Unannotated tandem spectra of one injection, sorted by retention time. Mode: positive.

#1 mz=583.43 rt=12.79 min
187.115 = 25
211.079 = 29
213.145 = 35
229.086 = 56
231.213 = 93
303.245 = 28
317.162 = 27
325.238 = 31
333.267 = 33
335.222 = 230
337.270 = 141
339.244 = 29
351.342 = 28
353.309 = 30
367.292 = 26
381.404 = 25
393.220 = 28
407.362 = 28
421.237 = 34
447.380 = 25
455.381 = 26
459.269 = 27
473.310 = 172
474.352 = 45
485.234 = 29
487.331 = 31
491.349 = 585
492.459 = 130
499.361 = 39
509.363 = 166
510.474 = 28
513.398 = 34
527.402 = 42
547.362 = 41
565.381 = 999
566.368 = 193

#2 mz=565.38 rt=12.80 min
187.013 = 33
211.123 = 57
225.135 = 36
249.244 = 38
253.116 = 41
261.195 = 30
279.065 = 31
293.253 = 51
307.198 = 40
323.355 = 30
333.222 = 39
335.354 = 82
337.161 = 31
339.317 = 35
349.145 = 33
351.250 = 53
355.306 = 33
375.322 = 36
389.241 = 32
391.339 = 46
395.280 = 35
403.283 = 51
407.266 = 55
417.310 = 43
431.407 = 39
445.386 = 40
455.224 = 40
473.353 = 578
474.405 = 64
491.356 = 999
492.402 = 157
509.380 = 447
510.506 = 49
529.355 = 60
547.416 = 194
548.322 = 38

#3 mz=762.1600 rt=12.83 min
231.200 = 25
305.199 = 45
333.201 = 20
335.213 = 638
337.324 = 93
473.450 = 48
491.365 = 112
509.360 = 26
565.379 = 220
583.383 = 999
727.401 = 117
745.339 = 30

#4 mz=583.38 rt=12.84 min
211.153 = 59
212.992 = 46
229.095 = 54
231.153 = 76
243.128 = 48
255.163 = 37
267.174 = 37
295.202 = 34
305.255 = 45
307.309 = 35
335.242 = 208
337.244 = 100
351.330 = 33
353.213 = 37
367.320 = 33
381.265 = 56
389.377 = 44
393.265 = 37
395.376 = 40
403.284 = 46
407.385 = 50
417.345 = 32
419.351 = 35
445.342 = 45
449.528 = 37
455.335 = 34
473.434 = 271
481.322 = 33
491.437 = 738
499.288 = 53
509.430 = 188
513.353 = 40
527.465 = 56
547.294 = 80
555.274 = 35
565.356 = 999

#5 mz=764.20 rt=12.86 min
231.164 = 22
305.170 = 48
335.202 = 716
336.207 = 157
337.237 = 99
338.253 = 29
473.343 = 40
474.343 = 21
491.331 = 104
492.444 = 62
509.387 = 30
565.390 = 179
566.482 = 90
583.403 = 999
584.384 = 496
709.372 = 23
727.339 = 180
728.346 = 84
744.690 = 55
745.384 = 33
746.259 = 31

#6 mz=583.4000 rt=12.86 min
187.014 = 42
213.111 = 49
225.181 = 40
229.191 = 49
231.182 = 78
243.228 = 52
279.223 = 68
305.201 = 46
334.657 = 64
335.331 = 190
337.362 = 94
353.221 = 74
363.364 = 39
367.354 = 44
391.314 = 53
393.328 = 37
403.376 = 45
407.334 = 51
429.407 = 40
445.340 = 41
463.458 = 47
473.356 = 245
474.377 = 113
485.373 = 39
487.277 = 37
491.336 = 680
492.398 = 324
499.245 = 47
509.343 = 210
510.402 = 101
513.314 = 60
527.414 = 45
548.409 = 40
555.307 = 62
565.398 = 999
566.355 = 443

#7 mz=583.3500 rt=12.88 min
211.255 = 27
213.124 = 34
229.153 = 61
231.130 = 76
303.179 = 29
305.184 = 28
333.221 = 36
335.320 = 172
337.225 = 101
353.226 = 23
367.290 = 31
381.331 = 22
393.227 = 22
403.360 = 22
407.276 = 27
421.233 = 29
445.438 = 23
455.415 = 30
459.298 = 26
461.330 = 32
473.355 = 179
474.415 = 47
481.310 = 25
487.466 = 24
491.326 = 469
492.394 = 94
495.440 = 27
499.434 = 34
509.317 = 125
510.413 = 25
513.452 = 32
527.483 = 34
547.324 = 48
555.403 = 27
565.387 = 999
566.373 = 127

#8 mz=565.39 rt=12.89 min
209.098 = 29
211.168 = 38
223.103 = 30
237.112 = 30
251.204 = 28
265.047 = 37
277.243 = 26
279.129 = 49
305.188 = 31
307.116 = 46
313.158 = 30
315.120 = 51
317.182 = 43
327.311 = 29
335.234 = 69
337.159 = 37
339.366 = 39
349.231 = 64
363.310 = 29
375.227 = 34
377.268 = 31
379.323 = 41
381.382 = 44
391.308 = 29
395.393 = 31
425.314 = 27
431.458 = 33
445.302 = 28
473.371 = 569
474.365 = 63
491.415 = 999
492.395 = 114
509.347 = 394
510.281 = 42
529.455 = 64
547.335 = 191

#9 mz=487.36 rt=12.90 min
157.969 = 108
163.010 = 87
182.020 = 64
182.923 = 84
186.971 = 68
192.914 = 91
196.153 = 114
198.233 = 148
199.190 = 109
261.103 = 172
268.285 = 161
286.952 = 242
291.232 = 76
292.214 = 383
305.337 = 100
333.186 = 272
359.183 = 233
360.209 = 437
360.991 = 77
378.364 = 216
389.372 = 196
390.959 = 76
392.973 = 76
394.670 = 294
395.371 = 698
396.183 = 347
417.135 = 66
426.405 = 104
427.436 = 144
441.418 = 148
442.249 = 69
443.317 = 547
455.229 = 80
459.161 = 65
469.380 = 999
470.406 = 121

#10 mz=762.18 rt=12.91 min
231.175 = 21
305.254 = 48
333.260 = 23
335.238 = 645
337.357 = 101
473.314 = 45
491.394 = 135
509.350 = 24
565.367 = 233
583.392 = 999
709.410 = 20
727.253 = 131
745.290 = 29

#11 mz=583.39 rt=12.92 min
187.161 = 35
211.248 = 55
213.223 = 54
229.228 = 62
231.220 = 73
251.216 = 34
297.083 = 38
307.314 = 42
321.315 = 38
325.178 = 35
333.310 = 38
335.254 = 276
337.269 = 104
339.309 = 39
365.279 = 35
379.378 = 35
381.251 = 35
389.205 = 39
393.329 = 54
395.256 = 36
403.377 = 46
415.374 = 35
421.311 = 43
441.440 = 43
447.345 = 39
455.420 = 42
461.156 = 39
473.398 = 258
485.410 = 62
491.332 = 830
509.340 = 223
513.348 = 38
527.425 = 48
547.350 = 112
555.457 = 34
565.389 = 999

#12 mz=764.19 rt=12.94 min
231.177 = 30
305.229 = 54
333.282 = 24
335.267 = 708
336.252 = 182
337.239 = 101
338.305 = 34
473.289 = 49
491.322 = 101
492.358 = 52
509.357 = 25
565.412 = 223
566.449 = 120
583.390 = 999
584.417 = 540
727.283 = 170
728.400 = 68
745.100 = 71

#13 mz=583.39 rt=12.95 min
183.204 = 47
187.028 = 55
211.218 = 57
213.157 = 57
225.157 = 52
229.226 = 83
231.097 = 112
243.235 = 49
305.164 = 51
309.305 = 76
317.316 = 47
321.263 = 52
335.212 = 181
337.371 = 93
339.341 = 49
368.248 = 47
369.257 = 47
379.292 = 51
389.147 = 50
395.247 = 53
403.258 = 48
407.319 = 85
435.505 = 55
441.329 = 61
445.336 = 51
455.374 = 86
473.350 = 330
474.401 = 105
491.394 = 919
492.485 = 400
499.346 = 72
509.387 = 242
510.437 = 89
527.464 = 94
565.406 = 999
566.417 = 668

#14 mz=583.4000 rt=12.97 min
211.032 = 36
213.179 = 41
229.050 = 71
231.123 = 70
303.267 = 21
305.280 = 24
317.253 = 26
333.313 = 34
335.205 = 182
337.224 = 103
339.233 = 22
347.277 = 22
351.234 = 26
353.294 = 29
367.282 = 27
381.383 = 25
421.368 = 21
429.370 = 23
441.241 = 21
445.334 = 24
455.241 = 29
459.238 = 29
473.311 = 193
474.387 = 35
491.343 = 505
492.396 = 101
499.347 = 46
501.375 = 22
509.464 = 138
510.454 = 22
513.400 = 33
527.289 = 49
541.372 = 26
547.463 = 55
565.383 = 999
566.354 = 138

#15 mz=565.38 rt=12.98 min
199.106 = 30
211.172 = 28
213.182 = 27
237.175 = 26
253.222 = 34
265.235 = 28
293.244 = 35
305.271 = 30
307.271 = 39
321.128 = 39
333.318 = 32
334.750 = 34
335.417 = 60
337.239 = 51
339.235 = 27
349.240 = 26
361.292 = 28
365.393 = 30
375.265 = 32
377.218 = 40
391.420 = 40
402.995 = 31
417.358 = 38
425.364 = 37
445.362 = 44
455.361 = 39
473.387 = 584
474.390 = 82
481.356 = 43
491.343 = 999
492.464 = 103
495.229 = 27
509.416 = 322
510.494 = 33
529.322 = 57
547.396 = 218

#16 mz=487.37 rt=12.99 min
201.071 = 106
212.262 = 82
261.192 = 150
287.351 = 79
287.996 = 54
292.299 = 75
299.320 = 107
305.059 = 61
321.300 = 163
335.352 = 64
342.931 = 60
345.005 = 78
359.083 = 564
360.206 = 579
365.393 = 52
368.194 = 80
370.426 = 128
376.333 = 265
381.316 = 71
395.405 = 637
400.460 = 52
403.848 = 108
406.262 = 119
417.327 = 53
427.375 = 211
428.224 = 60
433.012 = 122
443.361 = 185
444.419 = 81
445.469 = 54
450.545 = 140
459.400 = 224
468.236 = 57
469.350 = 999
470.341 = 375
473.267 = 114

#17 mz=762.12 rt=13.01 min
231.194 = 23
305.212 = 44
335.212 = 655
337.342 = 95
473.461 = 52
491.366 = 118
509.414 = 33
565.361 = 223
583.354 = 999
727.375 = 121
745.149 = 36

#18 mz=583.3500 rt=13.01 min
211.147 = 34
229.117 = 57
231.194 = 71
253.141 = 35
255.169 = 34
261.095 = 36
279.209 = 35
283.113 = 34
307.294 = 43
333.321 = 34
335.269 = 200
337.323 = 112
355.276 = 35
375.352 = 41
377.275 = 51
381.236 = 50
383.359 = 35
389.296 = 36
393.270 = 43
395.339 = 41
405.318 = 34
421.291 = 40
459.413 = 37
463.376 = 43
473.384 = 283
485.323 = 40
491.330 = 716
499.439 = 47
501.220 = 41
509.405 = 216
513.334 = 52
527.366 = 63
537.400 = 35
547.381 = 53
555.503 = 42
565.440 = 999

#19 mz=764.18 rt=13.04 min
231.181 = 30
305.187 = 43
335.227 = 777
336.272 = 247
337.354 = 115
338.265 = 37
473.371 = 41
474.437 = 25
491.427 = 90
492.434 = 72
509.390 = 27
565.389 = 184
566.392 = 126
583.348 = 999
584.403 = 679
727.324 = 148
728.307 = 91
745.177 = 67
746.251 = 31

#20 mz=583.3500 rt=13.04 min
185.189 = 63
213.104 = 58
229.254 = 92
231.153 = 111
241.198 = 70
255.104 = 46
265.256 = 47
277.234 = 50
282.984 = 56
309.288 = 46
311.252 = 61
325.280 = 43
335.178 = 217
336.352 = 49
337.344 = 160
351.351 = 49
353.268 = 61
381.266 = 48
393.232 = 55
405.404 = 53
407.352 = 44
422.492 = 46
429.342 = 46
473.371 = 319
474.428 = 114
485.247 = 45
491.353 = 799
492.423 = 486
509.355 = 253
510.396 = 138
513.388 = 51
547.575 = 44
548.508 = 67
555.402 = 75
565.361 = 999
566.484 = 500

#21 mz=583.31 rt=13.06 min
211.217 = 37
213.230 = 44
229.157 = 78
231.237 = 98
303.307 = 37
305.147 = 35
307.291 = 27
317.242 = 24
325.187 = 26
333.290 = 34
335.293 = 199
337.231 = 93
339.375 = 25
351.191 = 24
353.280 = 29
367.359 = 26
395.321 = 38
429.338 = 25
455.411 = 29
459.282 = 31
473.295 = 164
474.416 = 35
481.355 = 24
487.206 = 24
491.337 = 549
492.341 = 103
495.428 = 25
499.344 = 44
509.349 = 153
510.390 = 26
513.386 = 50
527.500 = 29
547.504 = 40
555.414 = 26
565.366 = 999
566.378 = 125

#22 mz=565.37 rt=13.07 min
209.178 = 24
211.208 = 36
223.026 = 49
225.030 = 27
231.286 = 31
251.219 = 43
267.297 = 27
293.207 = 30
307.303 = 47
321.240 = 26
331.326 = 27
335.225 = 76
337.279 = 52
349.313 = 25
351.299 = 31
355.241 = 33
361.405 = 26
371.225 = 23
381.254 = 35
389.404 = 36
391.229 = 38
395.318 = 30
431.290 = 43
445.351 = 38
449.347 = 24
455.414 = 45
473.352 = 482
474.492 = 49
481.352 = 24
491.357 = 999
492.398 = 45
495.334 = 37
509.424 = 310
529.525 = 62
547.434 = 183
548.455 = 34

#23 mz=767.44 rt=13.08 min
489.214 = 999
490.257 = 245
519.286 = 573
520.308 = 145
586.524 = 21
587.421 = 82

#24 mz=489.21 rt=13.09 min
173.112 = 55
185.033 = 468
203.120 = 55
204.189 = 66
241.124 = 667
243.023 = 999
259.148 = 93
271.164 = 812
369.232 = 103
381.189 = 138
381.984 = 140
393.219 = 333

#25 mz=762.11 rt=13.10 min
231.104 = 27
305.302 = 49
335.259 = 639
337.240 = 102
473.450 = 39
491.385 = 121
509.361 = 34
565.357 = 211
583.405 = 999
709.387 = 21
727.258 = 141
745.143 = 27

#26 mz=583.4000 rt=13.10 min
213.077 = 46
227.152 = 37
229.092 = 94
231.160 = 70
237.198 = 39
241.117 = 45
283.168 = 46
285.179 = 45
305.163 = 60
317.196 = 43
325.123 = 37
335.238 = 192
337.227 = 97
349.278 = 37
363.290 = 44
367.277 = 35
369.234 = 51
381.353 = 41
395.363 = 49
403.396 = 39
407.311 = 94
409.438 = 38
421.333 = 59
447.313 = 41
455.348 = 56
463.252 = 55
473.378 = 283
485.412 = 53
487.464 = 54
491.456 = 733
499.402 = 47
509.416 = 211
527.395 = 75
541.088 = 45
547.340 = 61
565.445 = 999

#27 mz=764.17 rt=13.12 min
231.213 = 21
305.178 = 58
335.203 = 676
336.271 = 146
337.288 = 99
338.224 = 20
473.342 = 42
491.321 = 109
492.454 = 43
509.413 = 24
565.377 = 205
566.483 = 84
583.361 = 999
584.362 = 409
709.350 = 21
727.354 = 157
728.402 = 58
745.120 = 78

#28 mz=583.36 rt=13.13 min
173.164 = 39
185.151 = 50
213.066 = 46
227.003 = 36
229.108 = 62
230.998 = 63
251.256 = 45
267.194 = 38
279.151 = 35
305.209 = 53
309.255 = 50
327.287 = 46
332.925 = 40
335.207 = 209
337.285 = 135
351.333 = 50
381.289 = 47
393.406 = 57
395.287 = 60
407.451 = 51
421.389 = 52
455.254 = 51
467.276 = 35
473.345 = 303
474.394 = 76
491.351 = 753
492.410 = 243
499.473 = 35
501.361 = 38
509.381 = 219
510.411 = 69
513.397 = 56
527.411 = 56
547.468 = 64
565.342 = 999
566.464 = 265

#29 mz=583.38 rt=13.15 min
211.070 = 36
213.046 = 40
229.182 = 67
231.167 = 85
241.218 = 27
303.080 = 22
305.167 = 28
317.186 = 28
325.257 = 28
333.306 = 35
335.203 = 183
337.248 = 99
339.238 = 26
351.320 = 23
389.341 = 23
393.264 = 28
403.271 = 23
407.285 = 25
421.407 = 29
445.321 = 23
447.304 = 24
455.328 = 33
459.400 = 34
473.340 = 190
474.350 = 41
487.382 = 30
491.355 = 528
492.356 = 110
499.371 = 48
509.382 = 148
513.325 = 34
527.325 = 43
547.503 = 39
555.403 = 30
565.400 = 999
566.357 = 151

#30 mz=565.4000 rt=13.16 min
197.071 = 31
209.092 = 33
211.113 = 35
224.754 = 34
249.050 = 41
251.216 = 34
321.254 = 41
333.255 = 27
335.237 = 113
337.193 = 28
339.272 = 33
351.329 = 39
363.274 = 28
367.360 = 27
375.332 = 36
377.404 = 40
389.327 = 40
391.477 = 25
403.090 = 36
415.355 = 25
417.355 = 32
425.226 = 26
437.207 = 30
445.384 = 55
452.907 = 30
463.450 = 48
473.357 = 556
474.338 = 43
481.377 = 39
491.354 = 999
492.324 = 97
495.154 = 47
509.359 = 392
529.336 = 70
547.446 = 237
548.542 = 40

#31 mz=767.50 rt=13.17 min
489.230 = 999
490.270 = 200
519.267 = 614
520.290 = 147
587.431 = 65

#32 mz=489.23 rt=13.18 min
157.010 = 40
185.011 = 246
203.029 = 87
204.038 = 184
240.851 = 833
242.954 = 999
271.039 = 125
301.068 = 79
327.124 = 164
329.062 = 55
344.917 = 95
415.363 = 136
416.282 = 87
433.332 = 279
472.049 = 95

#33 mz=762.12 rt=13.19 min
231.164 = 25
305.201 = 50
333.317 = 22
335.236 = 637
337.262 = 96
473.323 = 47
491.434 = 117
509.394 = 31
565.388 = 216
583.406 = 999
727.416 = 117
745.288 = 30

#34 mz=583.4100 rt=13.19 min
211.132 = 36
213.104 = 39
227.200 = 40
229.078 = 65
231.228 = 53
243.259 = 48
279.187 = 45
293.298 = 45
303.296 = 37
305.304 = 37
307.287 = 49
309.268 = 39
317.156 = 54
335.260 = 277
337.224 = 88
341.116 = 40
363.245 = 46
367.256 = 41
381.440 = 64
389.214 = 52
391.426 = 37
393.263 = 39
395.339 = 55
407.302 = 55
429.330 = 43
455.290 = 65
473.365 = 292
491.396 = 866
501.391 = 51
509.354 = 209
513.427 = 40
527.440 = 71
541.256 = 38
547.494 = 67
555.466 = 56
565.391 = 999

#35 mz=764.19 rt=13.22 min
231.156 = 29
305.167 = 46
335.240 = 716
336.259 = 179
337.244 = 88
338.230 = 34
473.349 = 41
474.329 = 24
491.379 = 108
492.404 = 43
509.363 = 29
565.402 = 206
566.352 = 117
583.406 = 999
584.432 = 507
709.382 = 23
727.278 = 142
728.457 = 77
745.355 = 60

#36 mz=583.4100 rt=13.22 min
211.175 = 61
213.089 = 70
229.249 = 48
231.232 = 44
253.106 = 40
269.229 = 62
303.264 = 50
311.044 = 43
327.310 = 40
335.336 = 208
337.145 = 111
351.285 = 40
353.299 = 51
379.252 = 40
385.465 = 49
389.415 = 42
391.327 = 41
393.411 = 47
407.410 = 39
417.282 = 42
421.306 = 40
455.312 = 55
473.377 = 307
474.322 = 110
491.373 = 855
492.442 = 325
499.404 = 53
509.414 = 250
510.502 = 134
527.255 = 78
529.492 = 40
541.474 = 58
547.333 = 104
555.466 = 47
565.311 = 999
566.385 = 455

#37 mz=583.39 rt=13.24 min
211.166 = 30
213.166 = 29
229.146 = 68
231.076 = 96
281.099 = 26
297.173 = 27
305.138 = 36
317.320 = 30
321.188 = 28
333.241 = 38
335.228 = 213
337.203 = 108
339.350 = 25
353.277 = 27
375.346 = 27
379.288 = 25
381.382 = 25
407.368 = 25
445.260 = 41
459.330 = 34
461.361 = 25
473.310 = 206
474.365 = 43
485.361 = 28
491.390 = 560
492.398 = 111
499.300 = 37
501.433 = 26
509.373 = 165
510.480 = 25
513.399 = 35
527.394 = 33
547.426 = 41
555.363 = 26
565.338 = 999
566.460 = 163

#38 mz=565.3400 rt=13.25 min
199.085 = 33
207.019 = 36
209.249 = 34
211.185 = 41
213.010 = 28
225.278 = 58
229.179 = 29
251.019 = 29
252.993 = 27
281.236 = 27
293.255 = 30
307.326 = 44
311.203 = 31
319.306 = 50
335.268 = 95
337.389 = 44
351.161 = 36
353.283 = 29
375.348 = 30
377.366 = 42
391.407 = 33
403.335 = 47
431.427 = 62
445.396 = 40
473.371 = 506
474.434 = 107
481.327 = 36
491.318 = 999
492.451 = 171
507.359 = 37
508.766 = 49
509.448 = 398
510.456 = 78
529.403 = 69
537.392 = 35
547.511 = 165

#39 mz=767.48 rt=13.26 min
489.218 = 999
490.288 = 241
519.258 = 574
520.304 = 144
587.440 = 82

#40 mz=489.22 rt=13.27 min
167.188 = 75
185.000 = 635
201.077 = 118
241.038 = 348
243.125 = 999
244.276 = 65
259.070 = 107
271.237 = 145
272.165 = 34
313.102 = 44
356.970 = 49
385.068 = 225
386.980 = 83
433.402 = 76
456.966 = 66
471.086 = 45

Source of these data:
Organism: Picocystis sp.
MS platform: LTQ XL
Preparation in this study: Total lipid extracts of phytoplankton cultures analysed by LC-MS on an LTQ XL in positive ion mode.
This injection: method: LTQ XL, positive mode; strain: SENEW1; extract: total lipid extract
Project: Eukaryotic marine phytoplankton cultures total lipid extracts positive mode
